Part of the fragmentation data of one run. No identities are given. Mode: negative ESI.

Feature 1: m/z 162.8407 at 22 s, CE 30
119.048 <1>
125.898 <10>
127.895 <6>
162.838 <100>

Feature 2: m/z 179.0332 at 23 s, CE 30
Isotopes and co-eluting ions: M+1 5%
135.043 <100>
151.002 <2>
158.937 <2>
169.012 <2>
179.033 <33>

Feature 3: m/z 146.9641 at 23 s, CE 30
119.693 <100>

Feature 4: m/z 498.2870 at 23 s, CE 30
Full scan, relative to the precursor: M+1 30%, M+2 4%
196.957 <1>
498.287 <100>

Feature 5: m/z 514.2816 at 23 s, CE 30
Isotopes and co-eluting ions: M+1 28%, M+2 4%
196.975 <1>
514.282 <100>

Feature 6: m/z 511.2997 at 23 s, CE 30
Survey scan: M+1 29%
74.023 <9>
309.285 <5>
448.304 <100>

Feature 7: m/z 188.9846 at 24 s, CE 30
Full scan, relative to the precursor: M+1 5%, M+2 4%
79.956 <7>
109.028 <100>
186.984 <3>
188.985 <59>

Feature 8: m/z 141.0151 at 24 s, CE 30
119.704 <81>
129.563 <100>

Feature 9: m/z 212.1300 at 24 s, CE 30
92.049 <29>
134.027 <7>
136.042 <26>
141.000 <38>
146.096 <52>
148.111 <100>
156.011 <24>

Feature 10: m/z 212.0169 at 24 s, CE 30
92.049 <33>
136.042 <25>
141.000 <34>
146.096 <50>
148.111 <100>
156.010 <22>
212.014 <6>

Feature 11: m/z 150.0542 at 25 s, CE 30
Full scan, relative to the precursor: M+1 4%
105.953 <4>
107.036 <42>
108.044 <5>
114.934 <4>
150.054 <100>

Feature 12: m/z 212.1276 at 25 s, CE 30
92.049 <32>
134.026 <6>
136.042 <25>
141.000 <35>
146.096 <52>
148.111 <100>
156.011 <25>

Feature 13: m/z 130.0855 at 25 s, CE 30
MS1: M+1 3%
74.081 <2>
75.848 <2>
80.306 <1>
103.804 <1>
130.086 <100>

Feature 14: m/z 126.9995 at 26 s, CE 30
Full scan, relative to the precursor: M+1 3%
123.467 <100>

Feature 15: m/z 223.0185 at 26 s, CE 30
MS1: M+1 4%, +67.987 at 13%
141.015 <100>
181.019 <4>

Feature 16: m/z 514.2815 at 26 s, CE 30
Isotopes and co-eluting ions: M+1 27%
128.566 <1>
514.282 <100>

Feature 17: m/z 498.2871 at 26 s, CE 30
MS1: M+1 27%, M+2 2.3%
498.113 <1>
498.287 <100>
498.460 <1>
498.511 <1>

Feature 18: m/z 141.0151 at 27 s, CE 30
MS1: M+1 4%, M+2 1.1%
73.934 <71>
73.944 <72>
75.968 <100>
77.074 <84>
83.083 <81>
83.089 <96>
83.887 <77>
83.938 <92>
83.987 <74>
91.060 <83>
92.010 <79>
92.982 <87>
107.107 <97>
111.839 <81>
115.139 <88>
118.140 <70>

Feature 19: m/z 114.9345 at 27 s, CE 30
113.863 <1>
114.934 <100>
115.074 <2>

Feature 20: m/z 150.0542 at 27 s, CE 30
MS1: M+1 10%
105.953 <1>
107.036 <43>
108.044 <5>
132.043 <1>
150.054 <100>

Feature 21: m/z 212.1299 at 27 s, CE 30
92.049 <31>
134.026 <5>
136.042 <25>
141.000 <34>
146.096 <48>
148.111 <100>
156.011 <22>

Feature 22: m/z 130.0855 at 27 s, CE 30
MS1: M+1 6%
80.787 <3>
85.258 <3>
90.142 <3>
96.845 <4>
115.918 <5>
130.086 <100>

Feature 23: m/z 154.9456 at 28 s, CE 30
83.048 <2>
113.059 <7>
137.059 <3>
138.033 <2>
154.946 <100>

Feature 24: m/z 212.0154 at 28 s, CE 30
92.049 <30>
134.026 <6>
136.042 <26>
141.000 <34>
146.096 <44>
148.111 <100>
156.011 <22>

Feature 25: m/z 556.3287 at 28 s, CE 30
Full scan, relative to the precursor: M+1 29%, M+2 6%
139.078 <1>
139.092 <1>
556.328 <100>

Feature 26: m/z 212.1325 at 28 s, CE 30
92.049 <32>
134.026 <8>
136.042 <27>
141.000 <35>
146.096 <50>
148.111 <100>
156.011 <19>

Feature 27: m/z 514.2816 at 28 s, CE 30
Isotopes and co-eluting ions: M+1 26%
87.877 <2>
122.974 <9>
191.222 <1>
275.951 <2>
349.777 <2>
470.284 <2>
514.282 <100>

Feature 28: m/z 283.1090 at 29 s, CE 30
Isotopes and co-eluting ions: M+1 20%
267.078 <1>
283.109 <100>

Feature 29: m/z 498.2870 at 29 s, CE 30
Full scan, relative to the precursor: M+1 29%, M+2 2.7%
124.569 <1>
498.287 <100>

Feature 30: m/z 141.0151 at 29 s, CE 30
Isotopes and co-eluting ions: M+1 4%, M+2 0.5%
87.605 <100>

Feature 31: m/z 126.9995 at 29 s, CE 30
80.671 <100>

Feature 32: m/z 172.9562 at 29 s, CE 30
154.946 <100>
172.956 <20>

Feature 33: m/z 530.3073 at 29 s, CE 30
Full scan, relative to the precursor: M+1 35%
74.023 <16>
448.304 <100>
470.287 <7>

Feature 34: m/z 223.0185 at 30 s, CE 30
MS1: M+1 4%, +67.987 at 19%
141.015 <100>
208.036 <5>

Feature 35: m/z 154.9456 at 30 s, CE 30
72.706 <1>
72.991 <2>
154.946 <100>

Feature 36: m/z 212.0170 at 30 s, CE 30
92.049 <32>
134.026 <5>
136.042 <27>
141.000 <30>
146.096 <53>
148.111 <100>
156.011 <23>

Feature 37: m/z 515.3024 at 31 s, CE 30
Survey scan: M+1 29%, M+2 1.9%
96.958 <1>
128.834 <1>
196.764 <1>
515.302 <100>

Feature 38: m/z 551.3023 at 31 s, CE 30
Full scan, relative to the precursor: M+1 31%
136.014 <1>
137.823 <1>
137.833 <1>
182.010 <1>
551.302 <100>

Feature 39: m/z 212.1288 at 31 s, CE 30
92.049 <36>
134.026 <5>
136.042 <23>
141.000 <38>
146.096 <56>
148.111 <100>
156.011 <24>

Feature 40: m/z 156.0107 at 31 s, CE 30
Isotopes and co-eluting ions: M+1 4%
78.972 <2>
79.979 <2>
92.049 <42>
137.048 <1>
156.011 <100>

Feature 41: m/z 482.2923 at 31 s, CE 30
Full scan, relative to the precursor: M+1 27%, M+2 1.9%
120.569 <1>
482.292 <100>

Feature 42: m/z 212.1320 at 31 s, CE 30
92.049 <32>
134.026 <7>
136.042 <25>
141.000 <33>
146.096 <50>
148.111 <100>
156.011 <22>

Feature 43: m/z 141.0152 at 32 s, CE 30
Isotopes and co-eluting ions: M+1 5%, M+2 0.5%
73.229 <100>
99.463 <96>

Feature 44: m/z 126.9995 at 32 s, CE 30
81.165 <85>
81.620 <100>
82.222 <82>
92.489 <85>
106.334 <82>

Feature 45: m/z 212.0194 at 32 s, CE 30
92.049 <33>
134.026 <5>
136.042 <25>
141.000 <35>
146.096 <50>
148.111 <100>
156.011 <21>

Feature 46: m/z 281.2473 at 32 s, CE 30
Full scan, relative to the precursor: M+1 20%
281.247 <100>

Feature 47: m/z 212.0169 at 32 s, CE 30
92.049 <26>
134.026 <7>
136.042 <19>
141.000 <31>
146.096 <48>
148.111 <100>
156.011 <21>

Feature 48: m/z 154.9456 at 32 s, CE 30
151.016 <1>
154.946 <100>

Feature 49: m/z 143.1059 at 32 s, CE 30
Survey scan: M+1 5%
90.745 <11>
143.106 <100>

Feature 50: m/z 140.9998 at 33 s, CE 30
72.047 <100>
72.059 <81>
72.068 <79>
83.980 <90>
99.113 <79>
124.852 <84>
125.083 <99>
128.926 <89>
129.826 <85>

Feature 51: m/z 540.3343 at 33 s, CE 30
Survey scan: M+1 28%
135.081 <1>
493.736 <1>
540.334 <100>

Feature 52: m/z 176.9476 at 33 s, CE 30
94.979 <3>
156.941 <100>
158.937 <8>
176.948 <17>

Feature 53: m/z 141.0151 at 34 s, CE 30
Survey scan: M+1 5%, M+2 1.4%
70.288 <89>
75.468 <87>
76.909 <81>
82.279 <100>

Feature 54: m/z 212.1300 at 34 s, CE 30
92.049 <28>
134.026 <4>
136.042 <20>
141.000 <30>
146.096 <43>
148.111 <100>
156.011 <21>
212.134 <6>

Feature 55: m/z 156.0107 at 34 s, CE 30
78.972 <2>
79.980 <2>
92.049 <44>
156.011 <100>

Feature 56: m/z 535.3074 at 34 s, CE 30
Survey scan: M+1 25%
96.958 <1>
133.822 <1>
133.836 <1>
535.307 <100>

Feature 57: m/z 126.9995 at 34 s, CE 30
85.800 <96>
93.374 <100>

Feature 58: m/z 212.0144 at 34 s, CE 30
92.049 <34>
134.027 <5>
136.042 <22>
141.000 <34>
146.096 <48>
148.111 <100>
156.011 <21>

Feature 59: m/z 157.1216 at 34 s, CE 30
93.052 <3>
96.974 <1>
113.924 <8>
157.122 <100>

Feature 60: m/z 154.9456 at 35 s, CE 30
72.991 <1>
124.909 <1>
133.088 <1>
154.946 <100>

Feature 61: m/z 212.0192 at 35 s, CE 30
92.049 <34>
134.026 <6>
136.042 <23>
141.000 <33>
146.096 <48>
148.111 <100>
156.011 <20>
198.964 <5>

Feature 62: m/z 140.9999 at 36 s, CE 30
71.325 <100>
90.117 <89>
96.767 <83>
100.402 <84>

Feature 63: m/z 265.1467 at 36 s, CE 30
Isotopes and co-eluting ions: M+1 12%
96.958 <41>
265.147 <100>

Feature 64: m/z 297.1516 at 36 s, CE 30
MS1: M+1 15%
183.010 <6>
297.151 <100>

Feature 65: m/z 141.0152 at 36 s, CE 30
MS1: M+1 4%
80.824 <73>
86.956 <84>
94.718 <85>
104.842 <72>
141.019 <100>

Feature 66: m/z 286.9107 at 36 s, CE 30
214.912 <6>
232.923 <100>

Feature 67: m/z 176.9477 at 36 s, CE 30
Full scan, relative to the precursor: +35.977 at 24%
94.979 <6>
156.941 <100>
158.937 <9>
176.947 <16>

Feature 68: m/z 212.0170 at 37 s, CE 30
92.049 <32>
134.026 <5>
136.042 <26>
141.000 <37>
146.096 <52>
148.111 <100>
156.011 <25>

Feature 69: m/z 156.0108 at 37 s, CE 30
78.972 <1>
79.979 <2>
92.049 <46>
109.878 <1>
156.011 <100>

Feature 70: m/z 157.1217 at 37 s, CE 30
81.942 <2>
93.052 <4>
96.975 <9>
98.937 <3>
98.970 <3>
113.924 <25>
157.122 <100>

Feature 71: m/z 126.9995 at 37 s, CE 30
90.489 <100>

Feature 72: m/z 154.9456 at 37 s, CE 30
72.991 <1>
154.946 <100>

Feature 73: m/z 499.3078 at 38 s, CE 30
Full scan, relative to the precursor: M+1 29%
96.958 <1>
124.833 <1>
136.096 <1>
262.954 <1>
390.145 <1>
497.250 <1>
499.307 <100>

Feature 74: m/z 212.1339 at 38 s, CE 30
92.049 <32>
134.026 <6>
136.042 <22>
141.000 <32>
146.096 <47>
148.111 <100>
156.011 <22>
212.137 <5>

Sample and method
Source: Homo sapiens
Acquired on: Thermo Q Exactive Plus Orbitrap
This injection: material: jejunum lumen supernatant; time: time point 9; method: CSH, negative mode; factor: Time point 9
Project: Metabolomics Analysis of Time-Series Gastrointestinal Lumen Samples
